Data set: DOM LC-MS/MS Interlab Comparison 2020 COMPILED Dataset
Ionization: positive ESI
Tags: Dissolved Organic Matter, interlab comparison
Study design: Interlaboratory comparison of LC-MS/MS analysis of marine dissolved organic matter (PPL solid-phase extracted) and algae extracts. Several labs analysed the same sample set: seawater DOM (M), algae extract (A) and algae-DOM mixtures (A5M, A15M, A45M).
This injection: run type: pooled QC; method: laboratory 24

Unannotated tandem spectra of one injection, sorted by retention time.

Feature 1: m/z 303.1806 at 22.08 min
303.1807: 100
285.1698: 6
237.0975: 60
221.1026: 23
219.0870: 4
216.0647: 4
171.0140: 82
155.0192: 13
153.0034: 5
121.0147: 2

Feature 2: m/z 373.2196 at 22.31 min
373.2199: 100
371.3068: 5
357.0670: 26
355.3752: 5
355.2844: 10
287.0077: 14
285.0106: 7
196.1269: 5
185.1149: 6
165.8393: 6
158.0742: 5
95.8707: 5
91.0574: 25
60.9414: 4

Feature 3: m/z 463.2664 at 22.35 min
338.8964: 6
301.1411: 15
295.2200: 6
216.8801: 19
216.8687: 9
195.0489: 5
185.1150: 100
89.9778: 5

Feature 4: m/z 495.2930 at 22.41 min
495.2931: 100
435.2719: 36
379.2467: 7
319.2251: 4
216.8114: 11
197.1140: 3
188.1345: 3
160.1019: 3
158.2059: 2
88.0678: 3
51.0558: 2

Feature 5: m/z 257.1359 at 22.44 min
257.1362: 100
254.8144: 4
221.2682: 5
157.0149: 5
156.0119: 6
150.1526: 3
135.1251: 3
125.9009: 3
75.0321: 3
71.9061: 3

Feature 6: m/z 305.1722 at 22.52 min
305.1729: 100
271.7131: 4
240.2796: 4
185.1154: 10
171.0993: 16
157.0837: 6
84.1061: 4
72.9189: 4

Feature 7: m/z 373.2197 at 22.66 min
373.2199: 100
365.1339: 4
357.0680: 7
287.0078: 9
285.0099: 7
278.0846: 4
220.9984: 6
157.0837: 6
91.0575: 18
89.9165: 4

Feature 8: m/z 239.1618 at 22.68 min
239.1621: 100
214.9782: 66
190.0327: 11
189.9623: 12
146.1096: 11
136.1659: 12
95.0856: 13

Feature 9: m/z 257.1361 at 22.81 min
257.1363: 100
220.9004: 4
207.1278: 2
191.8681: 2
157.0152: 3
156.0117: 2
125.1528: 2
116.9274: 2
113.0042: 2
88.9283: 2
82.9961: 2
68.0842: 2

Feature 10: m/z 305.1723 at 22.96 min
305.1728: 100
228.0792: 3
221.2728: 5
199.1784: 3
185.1149: 11
171.0992: 17
157.0835: 6
85.9582: 3

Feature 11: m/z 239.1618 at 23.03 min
239.1619: 100
216.1849: 53
171.0994: 15
78.9877: 10
63.8827: 8

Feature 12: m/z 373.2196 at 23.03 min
373.2197: 100
357.0668: 9
287.0079: 9
219.8465: 12
167.1879: 5
91.0575: 12

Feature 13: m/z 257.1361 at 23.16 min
257.1362: 100
220.8827: 2
218.2565: 2
125.9374: 2
120.0810: 2
118.0613: 2
116.0517: 2
80.0919: 2
61.9816: 2
52.9982: 2

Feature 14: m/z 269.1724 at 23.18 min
269.1727: 100
238.9184: 6
218.0367: 17
192.8537: 6
169.0473: 12
108.9269: 6
67.0513: 6
66.9074: 5
61.9770: 6

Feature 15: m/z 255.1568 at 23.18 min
255.1565: 100
213.8469: 6
120.9030: 6

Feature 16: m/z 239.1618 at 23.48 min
239.1615: 100
196.0771: 19
194.1497: 17
186.2381: 18
171.0992: 23
156.9005: 17
149.9391: 24
72.9322: 15

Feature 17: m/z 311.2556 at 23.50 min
311.2558: 100
168.0526: 3
56.9504: 2
53.9976: 2

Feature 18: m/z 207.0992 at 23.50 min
207.0995: 100
165.1134: 16
140.1615: 6
89.0599: 8
73.0648: 8
59.0494: 9
54.0059: 4

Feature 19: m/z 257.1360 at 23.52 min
257.1361: 100
218.8549: 2
200.2372: 3
195.1674: 3
157.0148: 4
145.8921: 2
126.0932: 2
75.9054: 2
62.0220: 3
61.9178: 2
53.9278: 3

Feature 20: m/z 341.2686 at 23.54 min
341.2668: 100
263.2375: 10
245.2268: 17
175.1485: 11
161.1326: 7
147.1169: 11
137.1323: 7
137.0963: 8
133.1017: 7
123.1169: 9
111.1169: 15
109.1013: 11
97.1013: 21
95.0857: 19
91.0544: 8
83.0856: 29
81.0700: 15
71.0857: 5
69.0700: 15
67.0544: 7
57.0702: 7
55.0546: 6

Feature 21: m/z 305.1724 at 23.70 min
305.1729: 100
171.0991: 12
112.1204: 4
105.0014: 4
88.9834: 4
78.0788: 3
54.0630: 3

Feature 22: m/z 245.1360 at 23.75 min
245.1361: 100
115.0394: 6
105.9110: 5
75.0627: 5
71.9376: 5
69.8948: 4
63.9891: 5
61.0401: 5

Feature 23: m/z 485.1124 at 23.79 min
485.1126: 100
459.2812: 3
214.9928: 11
214.9797: 11
169.1083: 3
91.9585: 4
80.0790: 3
67.9333: 3

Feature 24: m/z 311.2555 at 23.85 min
311.2560: 100
248.0945: 8
173.9936: 7
134.8554: 7

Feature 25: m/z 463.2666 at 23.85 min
429.4409: 6
413.8655: 7
326.0066: 7
301.1425: 8
299.0616: 25
271.8367: 6
225.0430: 10
223.0637: 20
185.1150: 100
81.9411: 6
74.0985: 5
66.0163: 5
50.9993: 5
50.9079: 5

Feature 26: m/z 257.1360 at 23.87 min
257.1362: 100
216.8907: 8
214.0333: 2
156.0119: 3
154.9767: 2
137.9371: 2
116.8809: 2
77.8841: 2
75.9577: 2
69.0122: 2

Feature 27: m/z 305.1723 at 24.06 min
305.1729: 100
236.7563: 3
111.1168: 4
56.9481: 3

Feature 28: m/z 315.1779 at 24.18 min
315.1780: 100
216.2123: 5
216.1998: 12
216.1020: 3
144.8338: 4
123.9407: 3
114.0362: 3
106.1126: 3
103.1093: 3
83.8889: 3

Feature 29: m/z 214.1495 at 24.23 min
214.1497: 100
89.0654: 5
71.9742: 4

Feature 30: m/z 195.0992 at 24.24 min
195.0993: 100
163.0397: 22
138.0663: 35
133.0862: 19
89.0598: 45
84.0426: 15
68.0996: 17
64.9569: 15

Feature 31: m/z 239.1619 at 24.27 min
239.1625: 100
219.2258: 48
78.9038: 15
60.9536: 16

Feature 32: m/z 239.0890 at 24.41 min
239.0894: 100
232.8250: 3
225.8641: 3
213.0882: 3
53.0719: 3
51.8948: 3

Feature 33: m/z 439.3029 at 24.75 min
439.3030: 100
411.0131: 4
399.3832: 4
386.1092: 4
379.2801: 11
340.7751: 5
218.1879: 11
170.0210: 4
159.1687: 5
96.9874: 4
91.1113: 4
62.0237: 3
56.0668: 4

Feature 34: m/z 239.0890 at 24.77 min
239.0897: 100
163.0057: 5
162.9447: 5

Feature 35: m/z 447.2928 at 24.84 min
447.2929: 100
416.9818: 5
215.0911: 33
184.1826: 4
158.0704: 5
149.0231: 6
147.8238: 5
141.9961: 5
112.9640: 5
91.0575: 10
86.0450: 5
77.9609: 5

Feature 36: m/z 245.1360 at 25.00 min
245.1363: 100
219.1390: 9
211.7771: 4
115.0387: 9
91.9531: 5

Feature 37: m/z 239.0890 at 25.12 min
239.0897: 100
170.0094: 3
94.0493: 3
50.9417: 3

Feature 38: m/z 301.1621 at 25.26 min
301.1621: 100
292.0476: 7
272.2078: 6
224.1915: 6
167.0512: 6
157.0218: 8
156.9445: 6
63.0229: 6
56.9251: 5

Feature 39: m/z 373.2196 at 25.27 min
373.2198: 100
241.7351: 5
216.0029: 21
213.1115: 4
197.1421: 4
143.9580: 5
133.0049: 5

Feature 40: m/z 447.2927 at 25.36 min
447.2928: 100
293.1226: 5
292.0110: 6
219.1529: 8
219.1414: 13
170.0029: 6
149.0235: 16
115.9754: 7
110.1017: 7
84.9561: 6
60.9084: 5

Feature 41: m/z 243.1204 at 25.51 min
243.1206: 100
217.1295: 13
190.0148: 4
70.0362: 3
57.0880: 3

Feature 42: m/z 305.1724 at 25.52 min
305.1730: 100
285.0969: 6
175.0568: 5
167.9260: 5
166.7985: 6
150.1070: 5
129.0936: 6
106.9359: 5
80.0374: 5
57.8938: 4

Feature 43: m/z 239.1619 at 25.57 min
239.1624: 97
217.8208: 100
210.7585: 28
83.9142: 25

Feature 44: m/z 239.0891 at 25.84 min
239.0900: 100
219.1763: 11
188.2441: 5
121.1447: 5
81.9662: 5
53.9744: 4
52.0071: 4

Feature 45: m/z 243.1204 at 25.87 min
243.1206: 100
216.1280: 20
116.8576: 5
86.0378: 4
68.0807: 4
62.0276: 4

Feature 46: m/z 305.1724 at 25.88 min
305.1730: 100
204.0118: 6
78.0488: 5

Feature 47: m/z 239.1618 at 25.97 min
239.1620: 100
168.1470: 19
151.0517: 23
109.9823: 20

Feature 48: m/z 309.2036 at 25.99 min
309.2037: 100
216.2070: 22
185.9323: 7
165.9373: 6
138.0631: 17
137.0596: 14
131.1537: 7
117.0909: 8
95.9437: 6
62.0447: 6
61.9432: 7
59.0493: 21

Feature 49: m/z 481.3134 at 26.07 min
481.3141: 100
421.2920: 19
216.9982: 6
214.9241: 36
205.2627: 7
197.0033: 7
106.0570: 7
76.9238: 6
72.0933: 6

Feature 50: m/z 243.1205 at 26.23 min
243.1207: 100
230.9485: 6
217.1342: 16
113.0143: 5
110.0756: 5

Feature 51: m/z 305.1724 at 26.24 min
305.1728: 100
296.2325: 5
287.8998: 6
269.8337: 5
76.0200: 5
71.9501: 5
69.0263: 5

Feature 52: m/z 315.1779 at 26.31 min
315.1782: 100
238.8667: 3
190.0809: 3
168.0469: 3
99.0878: 3
78.0552: 3
67.0871: 3
56.9113: 2

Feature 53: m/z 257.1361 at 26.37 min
257.1361: 100
167.9169: 4
74.8850: 3

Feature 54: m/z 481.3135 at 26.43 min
481.3141: 100
421.2925: 20
283.1479: 5
262.0406: 5
159.8103: 4
133.8967: 4
120.1317: 4
119.9164: 5
80.9815: 4
77.9335: 5

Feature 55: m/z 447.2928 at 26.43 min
447.2924: 100
424.9760: 5
368.1180: 4
214.9290: 14
214.9160: 18
197.8679: 5
149.0236: 11
96.0759: 4
62.9263: 4

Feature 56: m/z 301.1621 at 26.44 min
301.1621: 100
285.0693: 8
251.1328: 6
218.0769: 15
180.8932: 6
136.1129: 6
121.0730: 5
77.0206: 7
61.9189: 6

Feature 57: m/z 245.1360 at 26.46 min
245.1366: 100
151.9563: 6
115.0392: 10
107.0420: 7
86.8972: 7
56.0834: 5

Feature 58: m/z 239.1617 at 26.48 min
239.1618: 100
114.9785: 28

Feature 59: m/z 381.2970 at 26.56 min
381.2986: 100
356.0649: 4
337.7544: 3
337.1527: 4
265.2530: 10
247.2413: 4
237.2916: 4
188.0522: 4
183.2269: 3
135.1170: 6
121.1015: 5
119.0515: 3
109.1015: 8
97.1015: 6
95.0857: 9
83.0857: 7
81.0700: 6
69.0701: 12
67.0545: 5

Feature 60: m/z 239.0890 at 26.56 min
239.0896: 100
219.1917: 10
187.0423: 5
184.0813: 6
150.0016: 4
76.9297: 5
